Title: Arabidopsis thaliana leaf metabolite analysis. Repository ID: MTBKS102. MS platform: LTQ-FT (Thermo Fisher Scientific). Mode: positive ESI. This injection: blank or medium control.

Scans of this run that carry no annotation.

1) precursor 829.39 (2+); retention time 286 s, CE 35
583.32 100 | 584.32 23 | 701.19 12 | 710.07 26 | 811.74 10 | 812.53 11 | 1058.34 39 | 1059.30 19 | 1075.35 22 | 1076.37 10

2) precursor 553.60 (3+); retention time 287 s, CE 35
457.08 38 | 541.72 43 | 547.28 34 | 575.49 43 | 621.75 30 | 632.02 78 | 676.54 38 | 690.20 72 | 691.00 100 | 701.57 31

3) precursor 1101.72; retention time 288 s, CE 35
485.36 11 | 607.35 10 | 647.33 19 | 665.30 100 | 666.29 27 | 892.42 12 | 1043.41 33 | 1044.55 13 | 1083.53 21 | 1084.56 11

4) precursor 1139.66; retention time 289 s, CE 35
1010.55 4 | 1053.42 3 | 1079.51 3 | 1081.55 100 | 1082.61 58 | 1083.59 3 | 1111.69 2 | 1121.63 34 | 1122.55 22

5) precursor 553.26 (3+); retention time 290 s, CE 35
457.10 18 | 533.52 23 | 542.32 19 | 575.51 30 | 621.90 23 | 632.07 50 | 676.53 35 | 681.52 19 | 690.52 100 | 691.45 23

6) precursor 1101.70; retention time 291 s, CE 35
485.41 14 | 486.35 9 | 647.29 19 | 665.29 100 | 666.34 34 | 892.45 18 | 1043.42 32 | 1044.39 19 | 1083.66 32 | 1084.66 10

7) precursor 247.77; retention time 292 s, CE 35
180.13 10 | 203.97 100 | 205.02 13 | 206.02 19 | 209.03 11 | 210.10 14 | 211.14 12 | 216.98 13 | 218.00 84 | 220.10 15

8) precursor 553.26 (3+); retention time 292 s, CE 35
456.97 38 | 541.85 61 | 575.47 50 | 621.93 39 | 631.99 80 | 677.02 34 | 690.27 100 | 690.98 80 | 701.52 37 | 733.09 43

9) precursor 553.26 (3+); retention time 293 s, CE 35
457.12 25 | 538.46 26 | 542.13 26 | 575.27 26 | 575.97 20 | 621.93 26 | 632.02 53 | 676.56 36 | 690.50 100 | 701.60 25

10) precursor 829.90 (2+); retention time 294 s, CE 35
583.33 100 | 584.35 28 | 701.09 12 | 710.04 32 | 820.66 11 | 1057.52 11 | 1058.41 32 | 1059.35 19 | 1075.34 22 | 1076.39 12

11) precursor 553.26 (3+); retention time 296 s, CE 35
425.93 24 | 457.16 25 | 541.86 47 | 575.25 27 | 622.05 19 | 631.93 55 | 676.51 39 | 690.53 100 | 701.60 24 | 732.84 24

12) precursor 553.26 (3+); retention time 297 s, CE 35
481.39 18 | 542.24 22 | 575.25 21 | 631.77 31 | 632.48 29 | 676.55 39 | 690.50 100 | 691.48 21 | 701.53 20 | 733.06 26
